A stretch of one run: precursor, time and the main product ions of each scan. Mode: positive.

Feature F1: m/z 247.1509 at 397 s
strong (>30%): 124.0595
medium (5-30%): 107.0306 120.0538 125.0635 148.0627 154.0498 165.0897
weak (<5%): 83.0271 98.0293 153.0432 172.0932

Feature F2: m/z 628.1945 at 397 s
strong (>30%): 223.0469 284.9966 299.0507 355.0605 356.0619
medium (5-30%): 73.0113 149.0241 224.0457 225.0274 266.9854 281.0393 285.9951 286.9978 297.0696 300.0481 301.0433 303.0104 341.0062 357.0584 359.0193 360.0199 371.0956 429.0786 625.0365 625.2875
weak (<5%): 147.0428 167.0346 227.0125

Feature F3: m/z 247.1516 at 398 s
strong (>30%): 124.0598
medium (5-30%): 107.0298 120.0525 148.0625 154.0509 165.0911
weak (<5%): 83.0270 103.0239 189.0936 245.1161

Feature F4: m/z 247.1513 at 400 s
strong (>30%): 124.0593
medium (5-30%): 98.0282 107.0298 120.0529 125.0629 148.0626 154.0495 165.0904
weak (<5%): 70.0282 103.0230 149.0641

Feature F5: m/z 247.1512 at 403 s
strong (>30%): 124.0595
medium (5-30%): 107.0305 120.0527 125.0629 148.0625 154.0510 165.0918
weak (<5%): 83.0278 98.0294 153.0413 172.0884 189.0930 217.1186 245.1117

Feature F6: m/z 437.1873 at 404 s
strong (>30%): 437.1886
medium (5-30%): 303.1164 326.1943 435.2560

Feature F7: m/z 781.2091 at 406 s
strong (>30%): 781.2099
medium (5-30%): 184.0508
weak (<5%): 495.2936 605.5396 777.5751

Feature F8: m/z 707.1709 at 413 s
strong (>30%): 707.1713
medium (5-30%): 223.0470 299.0487 355.0613 356.0583 357.0599
weak (<5%): 73.0115 224.0481 225.0296 225.0441 284.9982 285.9944 286.9964 300.0481 301.0487 343.0112 358.0582 359.0187 361.0198 371.0871 373.0869 375.0779 429.0773 431.0765 437.1937 704.4685 705.3613 705.4835

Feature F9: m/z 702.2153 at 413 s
strong (>30%): 223.0466 299.0493 355.0604 356.0617 359.0187
medium (5-30%): 149.0216 167.0330 224.0462 225.0233 266.9855 281.0392 284.9969 297.0702 300.0517 301.0478 341.0081 342.0094 343.0034 357.0576 358.0610 360.0187 361.0208 371.0939 372.0925 373.0739 429.0815 430.0826 445.1158

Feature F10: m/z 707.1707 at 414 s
strong (>30%): 707.1703
medium (5-30%): 299.0479 355.0620 357.0584
weak (<5%): 73.0114 149.0187 167.0338 223.0454 224.0457 225.0304 284.9966 286.9932 300.0509 301.0484 343.0100 356.0626 358.0581 359.0231 360.0187 361.0200 362.0168 371.0944 372.0924 373.0890 374.0893 429.0823 431.0858 432.0821

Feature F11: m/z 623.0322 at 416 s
strong (>30%): 477.9859 540.0042 558.0153 623.0317
medium (5-30%): 269.9242 289.9311 331.9435 351.9512 353.9470 393.9633 413.9700 415.9667 455.9827 457.9786 475.9909 541.0063
weak (<5%): 125.9649 290.9152 291.9262 311.9369 333.9394 373.9556

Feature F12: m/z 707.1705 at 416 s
strong (>30%): 707.1716
medium (5-30%): 355.0591 356.0616 357.0599 361.0161
weak (<5%): 167.0345 223.0466 224.0462 225.0376 226.0289 284.9942 285.9962 286.9954 299.0503 300.0526 301.0486 341.0071 343.0064 358.0581 359.0166 360.0206 371.0899 372.1001 373.0898 429.0825 430.0792 431.0808 432.0833

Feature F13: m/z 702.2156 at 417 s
strong (>30%): 223.0461 284.9979 299.0489 355.0612 356.0622 359.0193
medium (5-30%): 73.0114 149.0197 167.0324 224.0469 225.0269 226.0226 266.9860 281.0383 286.0006 297.0712 300.0492 301.0458 341.0068 357.0587 360.0202 361.0162 371.0921 372.0928 373.0837 429.0833 430.0820 431.0832

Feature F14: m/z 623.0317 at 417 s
strong (>30%): 477.9854 540.0041 558.0154 623.0308
medium (5-30%): 289.9312 329.9492 331.9437 351.9519 393.9630 413.9706 415.9659 455.9829 457.9770 475.9892 541.0091
weak (<5%): 125.9649 269.9230 287.9356 290.9150 291.9281 353.9455 373.9571

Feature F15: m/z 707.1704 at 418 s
strong (>30%): 707.1689
medium (5-30%): 301.0494 356.0620 357.0573 361.0172
weak (<5%): 167.0356 194.9868 223.0501 224.0477 225.0285 227.0244 284.7991 285.0056 286.9957 299.0533 300.0508 355.0609 359.0122 360.0182 372.0922 373.0758 375.0712 431.0771 704.4747

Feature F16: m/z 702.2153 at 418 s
strong (>30%): 223.0466 284.9969 299.0501 355.0608 356.0642 359.0201 371.0916
medium (5-30%): 149.0216 167.0333 207.0141 224.0450 225.0273 226.0299 266.9875 281.0395 297.0664 300.0490 301.0479 311.2809 341.0100 342.0101 357.0587 360.0210 361.0199 373.0825 429.0816 430.0854 445.1101

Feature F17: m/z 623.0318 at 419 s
strong (>30%): 477.9854 540.0035 558.0146 623.0316
medium (5-30%): 289.9305 331.9441 351.9510 353.9464 393.9631 413.9701 415.9657 455.9831 457.9777 475.9896 541.0065
weak (<5%): 269.9221 290.9152 291.9267 309.9398 329.9482 373.9562 391.9665

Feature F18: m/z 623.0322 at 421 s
strong (>30%): 477.9854 540.0037 558.0146 623.0312
medium (5-30%): 269.9243 289.9316 331.9433 351.9512 353.9457 393.9628 413.9705 415.9656 455.9826 457.9797 475.9900 541.0079
weak (<5%): 125.9645 287.9366 290.9157 291.9261 311.9347 333.9398 349.9545 352.9337 373.9563 391.9693 395.9589 478.9849

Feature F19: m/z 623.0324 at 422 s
strong (>30%): 477.9855 540.0040 558.0156 623.0317
medium (5-30%): 269.9232 289.9309 331.9433 351.9513 393.9636 413.9703 415.9666 455.9825 457.9796 475.9892 541.0070
weak (<5%): 287.9358 290.9149 291.9265 311.9354 329.9489 333.9385 353.9470 373.9568 391.9693 395.9596 478.9814

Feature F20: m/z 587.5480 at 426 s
strong (>30%): 587.5495
medium (5-30%): 558.0156 585.4357
weak (<5%): 123.0909 283.2461 437.1846 475.9949 585.4875 586.0381

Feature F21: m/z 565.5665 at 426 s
strong (>30%): 282.2678 283.2706 310.3004
medium (5-30%): 281.2796 284.2785 299.2956 300.2961 309.3140 311.3033 312.3076 327.3267 328.3293 565.5681
weak (<5%): 233.1093

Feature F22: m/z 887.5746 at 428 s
strong (>30%): 887.5750
weak (<5%): 190.8804 342.7717

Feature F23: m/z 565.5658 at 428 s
strong (>30%): 282.2666 310.2998
medium (5-30%): 281.2821 283.2698 284.2820 299.2927 309.3165 311.3028 312.3147 327.3287 328.3295
weak (<5%): 184.8693 300.2961 563.3724 565.5670

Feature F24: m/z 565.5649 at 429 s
strong (>30%): 282.2669 310.2989
medium (5-30%): 281.2830 283.2690 284.2775 299.2942 300.2942 309.3156 311.3013 327.3263 328.3261 565.5569
weak (<5%): 233.1079 312.3124 563.3812

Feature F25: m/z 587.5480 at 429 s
strong (>30%): 587.5496
medium (5-30%): 558.0111
weak (<5%): 123.0141 211.0757 437.1930 438.1896 455.9894 529.4574

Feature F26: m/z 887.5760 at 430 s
strong (>30%): 887.5748
weak (<5%): 162.8827

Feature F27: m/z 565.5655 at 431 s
strong (>30%): 282.2667 310.3004
medium (5-30%): 281.2844 283.2689 284.2808 299.2940 309.3145 311.3034 327.3260 565.5616
weak (<5%): 93.0390 109.0726 284.2513 300.2972 312.3149 328.3292 563.3753

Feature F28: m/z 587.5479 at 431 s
strong (>30%): 587.5479
medium (5-30%): 558.0153
weak (<5%): 437.1996 475.1804 584.3153 585.3878 585.4582

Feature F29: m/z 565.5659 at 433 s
strong (>30%): 282.2666 310.2998
medium (5-30%): 281.2818 283.2698 299.2939 309.3148 311.3038 327.3257 565.5696
weak (<5%): 109.0714 279.1470 284.2763 300.2962 312.3134 328.3372 562.3040 563.3906

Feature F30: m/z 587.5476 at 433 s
strong (>30%): 587.5469
weak (<5%): 184.8719 437.1957 558.0172 585.4194 585.4791

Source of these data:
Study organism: Skin microbe isolates
Instrument: impact HD
Study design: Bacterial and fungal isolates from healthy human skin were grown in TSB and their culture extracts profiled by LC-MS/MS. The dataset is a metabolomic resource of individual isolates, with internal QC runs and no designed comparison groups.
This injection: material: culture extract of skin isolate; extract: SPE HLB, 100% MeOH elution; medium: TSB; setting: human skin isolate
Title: Human Skin Microbiome Isolates
Repository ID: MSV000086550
